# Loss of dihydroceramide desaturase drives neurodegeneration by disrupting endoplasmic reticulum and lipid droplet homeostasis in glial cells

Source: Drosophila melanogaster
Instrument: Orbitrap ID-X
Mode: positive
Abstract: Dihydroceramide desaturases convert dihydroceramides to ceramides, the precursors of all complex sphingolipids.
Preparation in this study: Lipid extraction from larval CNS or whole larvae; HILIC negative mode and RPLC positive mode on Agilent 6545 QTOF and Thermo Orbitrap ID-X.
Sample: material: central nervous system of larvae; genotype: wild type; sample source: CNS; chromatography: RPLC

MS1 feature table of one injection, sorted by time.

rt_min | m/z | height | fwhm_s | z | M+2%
22.43 | 768.703 | 1.1e5 | 8 | 1 | 16
22.46 | 836.770 | 1.7e5 | 5 | 1 | 24
22.47 | 771.647 | 1.7e5 | 5 | 1 | 14
22.47 | 850.786 | 1.2e5 | 5 | 1 | 18
22.53 | 994.330 | 4.4e4 | 5 | 1 | 82
22.54 | 797.663 | 3.3e5 | 7 | 1 | 15
22.54 | 862.786 | 3.2e5 | 6 | 1 | 18
22.54 | 833.735 | 5.1e4 | 7 | 1 | -
22.55 | 876.801 | 2.1e5 | 6 | 1 | 19
22.55 | 813.637 | 5.9e4 | 6 | 1 | -
22.57 | 902.816 | 3.1e5 | 11 | - | -
22.57 | 848.761 | 2.6e5 | 11 | 1 | -
22.57 | 824.682 | 2.4e5 | 11 | - | -
22.57 | 859.750 | 8.8e4 | 10 | 1 | -
22.57 | 840.656 | 5.3e4 | 10 | - | -
22.59 | 903.820 | 1.9e5 | 11 | 1 | -
22.59 | 825.685 | 8.2e4 | 7 | 1 | -
22.59 | 1084.306 | 2.5e5 | 6 | 1 | 28
22.59 | 1095.322 | 2.1e5 | 5 | - | -
22.59 | 839.652 | 9.2e4 | 8 | - | -
22.61 | 1096.323 | 2.0e5 | 5 | 1 | 57
22.61 | 1060.292 | 5.3e4 | 4 | 1 | -
22.68 | 885.765 | 1.6e5 | 9 | 1 | 16
22.68 | 875.780 | 1.2e5 | 9 | - | -
22.69 | 917.827 | 4.7e4 | 8 | - | -
22.69 | 865.668 | 1.5e5 | 10 | 1 | 21
22.70 | 934.671 | 7.2e4 | 9 | - | -
22.72 | 780.707 | 5.2e4 | 10 | - | -
22.72 | 808.738 | 4.3e4 | 8 | 1 | -
22.74 | 880.718 | 1.7e5 | 5 | 1 | 24
22.74 | 911.781 | 1.5e5 | 7 | 1 | 21
22.74 | 927.819 | 7.4e4 | 8 | - | -
22.74 | 907.729 | 4.5e4 | 5 | - | -
22.74 | 891.684 | 1.5e5 | 7 | 1 | 22
22.74 | 908.749 | 1.2e5 | 5 | 1 | 24
22.74 | 960.687 | 4.6e4 | 7 | 1 | 24
22.78 | 806.723 | 7.4e4 | 12 | 1 | -
22.79 | 966.848 | 1.9e5 | 5 | 1 | 27
22.79 | 901.725 | 1.9e5 | 5 | 1 | 23
22.79 | 980.864 | 1.3e5 | 5 | 1 | 28
